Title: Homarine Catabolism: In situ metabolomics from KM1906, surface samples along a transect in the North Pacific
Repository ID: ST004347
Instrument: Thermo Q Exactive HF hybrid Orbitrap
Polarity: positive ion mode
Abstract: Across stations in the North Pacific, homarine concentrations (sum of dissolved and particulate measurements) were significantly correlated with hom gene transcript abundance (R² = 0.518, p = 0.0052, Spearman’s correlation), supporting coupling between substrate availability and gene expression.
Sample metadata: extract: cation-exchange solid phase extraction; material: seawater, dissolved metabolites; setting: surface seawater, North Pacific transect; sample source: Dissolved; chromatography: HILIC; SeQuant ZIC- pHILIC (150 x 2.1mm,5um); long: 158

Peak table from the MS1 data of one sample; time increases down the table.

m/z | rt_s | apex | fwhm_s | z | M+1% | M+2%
160.153 | 126 | 2.1e4 | 7 | - | - | -
115.089 | 127 | 5.2e4 | 6 | - | - | -
174.091 | 127 | 1.9e4 | 8 | - | - | -
435.089 | 128 | 6.8e4 | 4 | - | - | -
133.086 | 128 | 6.4e4 | 6 | - | - | -
235.075 | 128 | 5.0e4 | 4 | - | - | -
218.048 | 128 | 5.0e4 | 3 | - | - | -
440.044 | 128 | 4.4e4 | 5 | - | - | -
177.112 | 128 | 4.4e4 | 4 | - | - | -
160.076 | 128 | 4.2e4 | 12 | - | - | -
781.281 | 128 | 4.1e4 | 5 | - | - | -
72.045 | 128 | 4.1e4 | 7 | - | - | -
165.102 | 128 | 3.8e4 | 21 | - | - | -
264.115 | 128 | 2.8e4 | 5 | - | - | -
355.368 | 128 | 2.5e4 | 20 | - | - | -
142.004 | 128 | 1.8e4 | 11 | - | - | -
452.116 | 129 | 6.1e4 | 4 | - | - | -
134.060 | 129 | 3.5e4 | 11 | - | - | -
340.258 | 129 | 3.3e4 | 5 | - | - | -
457.071 | 129 | 2.7e4 | 5 | - | - | -
475.297 | 129 | 2.4e4 | 10 | - | - | -
227.314 | 129 | 2.4e4 | 9 | - | - | -
388.212 | 129 | 2.3e4 | 24 | - | - | -
468.076 | 129 | 2.3e4 | 6 | - | - | -
140.011 | 129 | 2.0e4 | 7 | - | - | -
463.230 | 129 | 1.8e4 | 6 | - | - | -
234.206 | 129 | 1.5e4 | 8 | - | - | -
416.374 | 129 | 1.5e4 | 7 | - | - | -
157.076 | 130 | 5.2e4 | 7 | - | - | -
445.000 | 130 | 2.1e4 | 5 | - | - | -
148.039 | 130 | 2.0e4 | 7 | - | - | -
178.986 | 130 | 1.9e4 | 10 | - | - | -
490.058 | 131 | 6.3e4 | 8 | - | - | -
212.165 | 131 | 5.5e4 | 8 | - | - | -
136.100 | 131 | 4.6e4 | 6 | - | - | -
140.071 | 131 | 3.8e4 | 9 | - | - | -
360.223 | 131 | 3.3e4 | 7 | - | - | -
222.124 | 131 | 3.0e4 | 5 | - | - | -
179.128 | 131 | 2.6e4 | 4 | - | - | -
430.265 | 131 | 2.5e4 | 7 | - | - | -
264.160 | 131 | 2.3e4 | 27 | - | - | -
122.060 | 132 | 3.8e4 | 11 | - | - | -
198.053 | 132 | 3.7e4 | 5 | - | - | -
163.087 | 132 | 3.0e4 | 13 | - | - | -
169.122 | 133 | 4.7e4 | 8 | - | - | -
330.191 | 133 | 2.7e4 | 7 | - | - | -
240.171 | 133 | 2.1e4 | 6 | - | - | -
182.154 | 133 | 2.0e4 | 13 | - | - | -
199.049 | 133 | 2.0e4 | 4 | - | - | -
234.170 | 133 | 6.6e4 | 6 | - | - | -
197.128 | 133 | 5.4e4 | 15 | - | - | -
416.249 | 133 | 4.4e4 | 4 | - | - | -
167.118 | 133 | 4.0e4 | 11 | - | - | -
161.071 | 133 | 3.3e4 | 7 | - | - | -
172.076 | 133 | 2.7e4 | 6 | - | - | -
199.144 | 133 | 2.5e4 | 26 | - | - | -
88.096 | 133 | 2.2e4 | 59 | - | - | -
123.117 | 133 | 2.1e4 | 26 | - | - | -
225.135 | 134 | 7.2e4 | 5 | - | - | -
99.045 | 134 | 7.2e4 | 4 | - | - | -
210.113 | 134 | 6.8e4 | 5 | - | - | -
192.102 | 134 | 6.6e4 | 5 | - | - | -
183.113 | 134 | 6.6e4 | 14 | - | - | -
230.970 | 134 | 6.3e4 | 7 | - | - | -
178.086 | 134 | 6.2e4 | 8 | - | - | -
316.197 | 134 | 6.1e4 | 6 | - | - | -
264.181 | 134 | 6.1e4 | 5 | - | - | -
346.175 | 134 | 6.0e4 | 5 | - | - | -
164.071 | 134 | 5.6e4 | 6 | - | - | -
254.046 | 134 | 5.4e4 | 5 | - | - | -
140.082 | 134 | 5.3e4 | 8 | - | - | -
110.072 | 134 | 5.3e4 | 5 | - | - | -
342.212 | 134 | 5.1e4 | 5 | - | - | -
141.055 | 134 | 5.0e4 | 5 | - | - | -
243.134 | 134 | 4.9e4 | 8 | - | - | -
216.123 | 134 | 4.9e4 | 9 | - | - | -
209.129 | 134 | 4.8e4 | 7 | - | - | -
271.996 | 134 | 4.7e4 | 7 | - | - | -
421.093 | 134 | 4.6e4 | 5 | - | - | -
306.181 | 134 | 4.5e4 | 5 | - | - | -
262.165 | 134 | 4.3e4 | 7 | - | - | -
225.123 | 134 | 4.3e4 | 6 | - | - | -
127.087 | 134 | 4.2e4 | 49 | - | - | -
224.071 | 134 | 4.2e4 | 6 | - | - | -
214.144 | 134 | 4.1e4 | 8 | - | - | -
312.229 | 134 | 3.8e4 | 15 | - | - | -
173.117 | 134 | 3.8e4 | 8 | - | - | -
245.150 | 134 | 3.4e4 | 7 | - | - | -
182.081 | 134 | 3.4e4 | 11 | - | - | -
218.139 | 134 | 3.3e4 | 12 | - | - | -
127.075 | 134 | 3.3e4 | 44 | - | - | -
193.097 | 134 | 3.3e4 | 9 | - | - | -
254.160 | 134 | 3.3e4 | 7 | - | - | -
262.144 | 134 | 3.2e4 | 13 | - | - | -
185.129 | 134 | 3.2e4 | 18 | - | - | -
215.139 | 134 | 3.1e4 | 18 | - | - | -
206.118 | 134 | 2.9e4 | 15 | - | - | -
165.091 | 134 | 2.8e4 | 10 | - | - | -
159.113 | 134 | 2.8e4 | 8 | - | - | -
201.112 | 134 | 2.8e4 | 8 | - | - | -
298.186 | 134 | 2.8e4 | 12 | - | - | -
290.196 | 134 | 2.7e4 | 6 | - | - | -
207.113 | 134 | 2.6e4 | 6 | - | - | -
181.122 | 134 | 2.5e4 | 27 | - | - | -
254.139 | 134 | 2.4e4 | 9 | - | - | -
119.086 | 134 | 2.2e4 | 8 | - | - | -
242.139 | 134 | 2.1e4 | 10 | - | - | -
281.150 | 134 | 2.0e4 | 8 | - | - | -
169.086 | 135 | 7.2e4 | 4 | - | - | -
196.097 | 135 | 7.2e4 | 5 | - | - | -
155.082 | 135 | 6.6e4 | 6 | - | - | -
272.170 | 135 | 6.5e4 | 5 | - | - | -
128.953 | 135 | 6.5e4 | 6 | - | - | -
232.154 | 135 | 6.5e4 | 4 | - | - | -
256.166 | 135 | 6.4e4 | 7 | - | - | -
185.117 | 135 | 6.3e4 | 6 | - | - | -
202.144 | 135 | 6.1e4 | 5 | - | - | -
167.082 | 135 | 5.9e4 | 6 | - | - | -
204.123 | 135 | 5.3e4 | 6 | - | - | -
237.123 | 135 | 4.7e4 | 5 | - | - | -
315.158 | 135 | 4.7e4 | 6 | - | - | -
224.128 | 135 | 4.5e4 | 5 | - | - | -
184.097 | 135 | 4.4e4 | 11 | - | - | -
226.144 | 135 | 4.4e4 | 8 | - | - | -
212.128 | 135 | 4.3e4 | 5 | - | - | -
198.113 | 135 | 4.3e4 | 38 | - | - | -
228.123 | 135 | 4.2e4 | 8 | - | - | -
149.071 | 135 | 4.0e4 | 7 | - | - | -
266.139 | 135 | 4.0e4 | 5 | - | - | -
195.088 | 135 | 3.8e4 | 20 | - | - | -
221.128 | 135 | 3.8e4 | 7 | - | - | -
252.123 | 135 | 3.7e4 | 5 | - | - | -
240.123 | 135 | 3.7e4 | 7 | - | - | -
238.144 | 135 | 3.6e4 | 8 | - | - | -
199.096 | 135 | 3.4e4 | 4 | - | - | -
179.081 | 135 | 3.4e4 | 5 | - | - | -
141.102 | 135 | 3.3e4 | 12 | - | - | -
236.128 | 135 | 3.3e4 | 8 | - | - | -
258.279 | 135 | 3.2e4 | 6 | - | - | -
316.285 | 135 | 3.1e4 | 6 | - | - | -
220.097 | 135 | 3.1e4 | 5 | - | - | -
192.123 | 135 | 3.1e4 | 6 | - | - | -
193.134 | 135 | 3.0e4 | 26 | - | - | -
234.112 | 135 | 3.0e4 | 10 | - | - | -
181.086 | 135 | 2.8e4 | 6 | - | - | -
213.113 | 135 | 2.8e4 | 23 | - | - | -
147.080 | 135 | 2.7e4 | 29 | - | - | -
263.139 | 135 | 2.7e4 | 4 | - | - | -
199.108 | 135 | 2.6e4 | 11 | - | - | -
170.081 | 135 | 2.6e4 | 13 | - | - | -
293.150 | 135 | 2.5e4 | 8 | - | - | -
202.107 | 135 | 2.4e4 | 8 | - | - | -
165.139 | 135 | 2.0e4 | 51 | - | - | -
173.129 | 136 | 4.6e4 | 10 | - | - | -
329.280 | 136 | 4.4e4 | 26 | - | - | -
82.066 | 136 | 3.8e4 | 17 | - | - | -
191.111 | 136 | 3.7e4 | 7 | - | - | -
243.055 | 136 | 3.3e4 | 40 | - | - | -
244.264 | 136 | 3.2e4 | 42 | - | - | -
276.157 | 136 | 2.5e4 | 4 | - | - | -
217.107 | 137 | 7.2e4 | 13 | - | - | -
315.301 | 137 | 6.4e4 | 13 | - | - | -
280.176 | 137 | 5.6e4 | 6 | - | - | -
281.159 | 137 | 3.1e4 | 4 | - | - | -
173.081 | 137 | 2.9e4 | 6 | - | - | -
139.018 | 138 | 5.2e4 | 29 | - | - | -
181.015 | 138 | 1.8e4 | 15 | - | - | -
256.059 | 139 | 2.3e4 | 33 | - | - | -
166.975 | 140 | 1.6e4 | 24 | - | - | -
157.170 | 141 | 2.2e4 | 43 | - | - | -
105.070 | 141 | 2.1e4 | 6 | - | - | -
122.024 | 142 | 5.0e4 | 16 | - | - | -
137.057 | 142 | 3.2e4 | 10 | - | - | -
144.081 | 142 | 2.8e4 | 9 | - | - | -
218.936 | 142 | 2.4e4 | 28 | - | - | -
227.311 | 142 | 2.0e4 | 18 | - | - | -
163.050 | 142 | 1.8e4 | 8 | - | - | -
136.062 | 142 | 1.8e4 | 13 | - | - | -
188.027 | 142 | 1.4e4 | 19 | - | - | -
96.056 | 143 | 5.8e4 | 13 | - | - | -
120.056 | 143 | 4.8e4 | 12 | - | - | -
85.051 | 143 | 3.9e4 | 11 | - | - | -
106.066 | 143 | 3.6e4 | 10 | - | - | -
97.992 | 143 | 3.3e4 | 26 | - | - | -
97.051 | 143 | 2.0e4 | 7 | - | - | -
113.079 | 143 | 1.6e4 | 9 | - | - | -
213.094 | 143 | 1.5e4 | 32 | - | - | -
356.280 | 144 | 2.0e4 | 4 | - | - | -
73.040 | 144 | 1.9e4 | 11 | - | - | -
117.066 | 144 | 1.8e4 | 29 | - | - | -
150.128 | 144 | 1.7e4 | 9 | - | - | -
120.081 | 144 | 1.6e4 | 23 | - | - | -
382.130 | 144 | 1.5e4 | 17 | - | - | -
88.051 | 145 | 2.5e4 | 67 | - | - | -
134.097 | 145 | 2.0e4 | 13 | - | - | -
330.264 | 145 | 1.9e4 | 26 | - | - | -
70.041 | 145 | 1.7e4 | 17 | - | - | -
302.306 | 145 | 1.4e4 | 12 | - | - | -
136.112 | 146 | 1.7e4 | 21 | - | - | -
288.113 | 147 | 2.9e4 | 33 | - | - | -
